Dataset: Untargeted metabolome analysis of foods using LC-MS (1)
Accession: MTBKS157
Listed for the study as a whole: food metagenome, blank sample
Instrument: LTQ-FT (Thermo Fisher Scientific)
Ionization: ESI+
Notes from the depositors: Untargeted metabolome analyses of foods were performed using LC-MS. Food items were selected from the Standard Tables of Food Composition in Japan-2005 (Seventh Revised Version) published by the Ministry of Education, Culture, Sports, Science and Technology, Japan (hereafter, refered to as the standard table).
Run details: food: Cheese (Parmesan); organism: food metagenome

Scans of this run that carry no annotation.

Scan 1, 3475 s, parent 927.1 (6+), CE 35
```text
- 818.7:121
- 880.4:168
- 882.9:120
- 908.6:105
- 949.1:101
- 981.2:202
- 1009.1:88
- 1020.5:112
- 1027.1:102
- 1173.2:173
- 1210.7:93
- 1892.8:88
- 1904.4:86
- 1931.0:265
- 1973.4:90
- 1974.3:95
- 1975.7:118
- 1979.2:204
- 1989.0:100
- 1992.3:999
- 1994.4:813
- 1998.9:163
```

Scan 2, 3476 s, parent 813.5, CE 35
```text
- 285.1:267
- 302.3:289
- 303.2:226
- 327.4:129
- 398.1:461
- 399.2:430
- 417.1:64
- 473.7:76
- 512.3:776
- 513.2:325
- 529.3:126
- 600.0:104
- 609.5:146
- 610.5:56
- 717.8:202
- 722.6:180
- 756.0:225
- 776.4:154
- 779.4:65
- 796.2:773
- 797.5:999
- 800.0:129
```

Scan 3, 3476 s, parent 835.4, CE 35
```text
- 360.3:79
- 476.2:33
- 506.5:81
- 523.3:81
- 534.4:126
- 552.5:90
- 631.4:38
- 649.5:999
- 650.5:101
- 720.4:68
- 815.1:33
```

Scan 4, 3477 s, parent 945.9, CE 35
```text
- 419.7:112
- 551.5:45
- 561.7:40
- 773.5:45
- 775.0:50
- 810.8:39
- 819.4:185
- 825.3:110
- 846.8:103
- 857.4:37
- 860.8:102
- 871.7:84
- 875.9:150
- 902.6:108
- 924.4:196
- 925.6:283
- 926.4:999
- 927.5:64
- 928.7:157
- 930.0:97
- 932.1:169
- 934.7:118
```

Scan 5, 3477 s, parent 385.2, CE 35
```text
- 119.9:102
- 120.8:33
- 166.1:790
- 167.0:565
- 192.0:264
- 193.1:253
- 220.0:715
- 221.0:999
- 286.2:31
- 320.2:51
- 361.1:78
- 364.2:34
- 367.1:95
- 368.0:154
```

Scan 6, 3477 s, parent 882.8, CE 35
```text
- 406.0:240
- 493.9:211
- 601.6:253
- 630.5:402
- 646.0:250
- 745.7:340
- 750.3:243
- 794.3:206
- 802.9:471
- 805.3:591
- 810.6:999
- 820.9:584
- 829.1:447
- 833.3:307
- 836.9:330
- 839.1:245
- 848.8:340
- 850.0:207
- 854.5:345
- 863.1:460
- 868.8:354
- 872.6:318
```

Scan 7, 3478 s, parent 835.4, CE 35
```text
- 244.9:58
- 360.2:226
- 392.3:68
- 421.2:54
- 464.4:61
- 523.3:190
- 534.0:49
- 534.6:122
- 551.6:60
- 552.5:159
- 622.3:79
- 649.5:999
- 650.7:191
- 720.4:76
- 791.6:33
- 815.3:35
```

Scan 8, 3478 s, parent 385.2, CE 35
```text
- 120.1:235
- 121.1:246
- 166.0:999
- 167.0:765
- 179.0:30
- 192.1:166
- 193.1:268
- 219.9:877
- 221.1:998
- 255.3:42
- 268.8:30
- 317.4:36
- 320.1:31
- 325.2:57
- 342.3:57
- 367.1:53
- 368.0:185
```

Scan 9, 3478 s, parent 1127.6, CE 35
```text
- 746.3:209
- 786.4:439
- 795.6:232
- 806.7:385
- 848.5:93
- 890.5:226
- 931.6:220
- 1012.7:509
- 1025.3:194
- 1066.9:999
- 1074.3:275
- 1089.4:155
- 1094.6:130
- 1096.7:264
- 1104.2:619
- 1107.8:406
```

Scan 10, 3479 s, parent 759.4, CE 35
```text
- 405.8:677
- 456.3:212
- 576.2:319
- 582.8:304
- 619.8:224
- 639.0:487
- 644.6:347
- 648.4:194
- 650.6:344
- 669.7:206
- 672.5:256
- 702.7:533
- 713.6:292
- 727.1:534
- 738.9:999
- 740.7:361
- 744.8:265
- 745.7:786
- 747.1:520
- 747.9:458
- 748.6:287
- 750.0:846
```

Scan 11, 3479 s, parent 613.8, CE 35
```text
- 289.4:275
- 517.3:401
- 571.6:999
- 595.2:227
```

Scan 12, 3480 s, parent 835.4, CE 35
```text
- 360.2:65
- 506.4:89
- 534.3:93
- 535.5:41
- 551.7:49
- 552.6:77
- 649.5:999
- 650.5:109
- 823.1:35
```

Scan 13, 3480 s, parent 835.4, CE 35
```text
- 506.4:38
- 524.3:35
- 534.3:179
- 535.3:65
- 551.6:45
- 552.4:115
- 649.5:999
- 650.6:307
- 720.4:69
- 721.4:49
- 760.0:79
- 770.3:49
- 792.7:72
- 808.7:51
- 810.4:41
- 818.6:50
```

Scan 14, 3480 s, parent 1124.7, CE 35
```text
- 330.8:75
- 520.2:259
- 548.3:165
- 575.6:188
- 698.5:151
- 783.3:352
- 810.0:60
- 827.7:823
- 870.0:90
- 881.0:315
- 887.4:999
- 895.9:360
- 926.6:83
- 1014.8:68
- 1062.1:674
- 1095.1:173
- 1106.5:674
```

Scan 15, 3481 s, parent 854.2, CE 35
```text
- 667.8:205
- 734.2:371
- 739.2:163
- 746.0:219
- 749.1:186
- 759.6:211
- 800.5:237
- 802.5:383
- 803.3:160
- 805.0:484
- 810.6:999
- 811.7:462
- 813.3:356
- 822.5:277
- 824.8:295
- 825.8:244
- 834.6:270
- 837.4:165
- 838.3:186
- 840.7:186
- 841.8:168
- 844.2:314
```

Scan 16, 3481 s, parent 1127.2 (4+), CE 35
```text
- 1154.0:64
- 1799.3:152
- 1890.8:59
- 1892.7:419
- 1903.3:229
- 1913.0:422
- 1921.8:231
- 1922.9:260
- 1933.9:90
- 1944.6:91
- 1949.1:74
- 1958.0:73
- 1961.3:750
- 1965.1:70
- 1968.3:427
- 1974.0:112
- 1982.2:197
- 1985.3:277
- 1990.0:317
- 1991.0:62
- 1993.1:999
- 1995.3:92
```

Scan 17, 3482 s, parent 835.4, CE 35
```text
- 360.2:372
- 361.2:138
- 432.0:87
- 476.0:111
- 506.5:105
- 507.2:53
- 523.3:51
- 524.3:196
- 534.3:130
- 535.3:103
- 552.3:127
- 629.0:60
- 649.4:999
- 650.5:226
- 651.5:70
- 660.6:60
- 720.4:206
- 721.1:157
- 721.8:120
- 768.7:52
- 790.0:65
- 810.4:338
```

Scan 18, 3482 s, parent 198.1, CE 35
```text
- 87.9:33
- 111.1:45
- 126.0:408
- 128.0:511
- 152.1:69
- 170.1:66
- 180.1:999
```

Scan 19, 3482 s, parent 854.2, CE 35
```text
- 667.6:197
- 713.2:171
- 732.2:145
- 745.9:153
- 763.2:208
- 779.9:276
- 790.4:222
- 803.6:186
- 805.2:341
- 809.6:214
- 810.7:999
- 811.6:478
- 812.7:230
- 821.0:145
- 825.3:414
- 827.9:172
- 830.2:821
- 837.0:175
- 839.7:184
- 840.4:577
- 841.3:377
- 842.3:325
```

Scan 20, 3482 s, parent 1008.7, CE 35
```text
- 795.2:242
- 810.5:388
- 840.7:174
- 846.7:631
- 857.9:320
- 877.0:348
- 899.9:463
- 905.0:229
- 915.4:270
- 919.5:182
- 920.3:398
- 945.7:410
- 950.3:245
- 957.2:250
- 960.0:997
- 964.7:245
- 970.9:327
- 971.6:379
- 976.3:661
- 985.5:999
- 987.1:229
- 989.6:370
```

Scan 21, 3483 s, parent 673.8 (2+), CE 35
```text
- 442.2:117
- 491.2:421
- 541.2:580
- 577.2:200
- 591.4:237
- 612.3:751
- 654.4:202
- 655.9:162
- 657.5:195
- 659.5:159
- 711.3:117
- 731.2:110
- 735.4:999
- 764.9:154
- 806.4:830
- 816.4:111
- 817.1:200
- 851.8:117
- 856.4:786
- 905.7:120
- 1082.4:122
- 1181.4:346
```

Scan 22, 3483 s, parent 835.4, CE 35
```text
- 245.3:81
- 360.2:425
- 361.3:95
- 476.1:119
- 477.3:59
- 489.4:68
- 506.3:67
- 523.4:286
- 524.4:77
- 534.5:168
- 535.6:51
- 552.4:97
- 623.3:100
- 631.6:98
- 649.5:999
- 650.6:493
- 651.5:101
- 654.1:86
- 720.3:296
- 721.2:228
- 770.1:213
- 807.5:60
```

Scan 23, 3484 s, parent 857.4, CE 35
```text
- 660.4:36
- 714.5:66
- 742.5:73
- 757.5:999
- 758.5:76
- 760.5:341
- 761.6:50
```

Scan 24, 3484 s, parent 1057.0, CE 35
```text
- 427.2:427
- 469.1:145
- 566.6:122
- 583.3:595
- 585.6:436
- 726.9:139
- 747.7:304
- 866.8:381
- 880.7:327
- 908.7:459
- 926.2:300
- 937.8:214
- 942.4:999
- 977.8:278
- 985.6:214
- 990.0:697
- 994.3:141
- 1002.1:133
- 1024.1:126
- 1033.9:101
- 1040.5:722
- 1041.1:497
```

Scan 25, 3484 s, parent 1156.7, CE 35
```text
- 427.5:174
- 429.1:290
- 611.0:117
- 682.2:284
- 780.3:205
- 831.1:710
- 880.5:132
- 884.5:435
- 934.5:247
- 1007.8:782
- 1058.0:408
- 1102.8:508
- 1127.7:449
- 1142.1:999
```

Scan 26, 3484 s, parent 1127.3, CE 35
```text
- 680.7:151
- 696.0:162
- 717.5:124
- 750.4:70
- 783.3:77
- 798.4:96
- 854.9:62
- 881.2:163
- 882.8:169
- 958.9:136
- 974.5:80
- 988.1:64
- 1012.4:125
- 1023.7:240
- 1025.4:466
- 1039.5:62
- 1060.3:119
- 1068.5:136
- 1074.3:999
- 1097.9:191
- 1099.7:143
- 1109.8:70
```

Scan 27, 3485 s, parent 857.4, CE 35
```text
- 545.4:47
- 644.3:30
- 660.5:107
- 714.5:83
- 742.4:36
- 757.5:999
- 758.6:74
- 760.5:444
```

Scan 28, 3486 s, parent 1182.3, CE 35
```text
- 555.4:220
- 649.1:88
- 777.4:360
- 790.6:138
- 908.7:146
- 956.5:598
- 978.5:204
- 1016.7:204
- 1052.5:441
- 1068.9:230
- 1070.1:651
- 1106.5:271
- 1111.8:94
- 1117.6:389
- 1127.6:289
- 1138.6:164
- 1144.6:999
- 1153.7:186
- 1159.2:168
- 1163.8:317
- 1164.7:74
- 1173.9:276
```

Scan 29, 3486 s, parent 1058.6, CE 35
```text
- 417.5:57
- 483.4:167
- 493.3:44
- 549.2:208
- 583.3:31
- 584.6:164
- 603.5:52
- 668.5:71
- 673.6:94
- 715.7:120
- 748.8:200
- 819.4:40
- 861.5:211
- 891.4:385
- 908.7:221
- 909.7:293
- 925.3:184
- 961.6:174
- 981.2:155
- 1034.3:999
```

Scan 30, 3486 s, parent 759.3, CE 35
```text
- 462.5:126
- 582.6:252
- 613.9:332
- 634.4:196
- 656.2:98
- 700.0:209
- 707.4:356
- 710.2:134
- 716.1:181
- 725.5:128
- 729.4:113
- 733.5:353
- 734.5:307
- 735.6:416
- 736.3:192
- 738.0:517
- 739.0:212
- 740.1:277
- 745.2:999
- 747.3:832
- 748.2:111
- 750.9:340
```
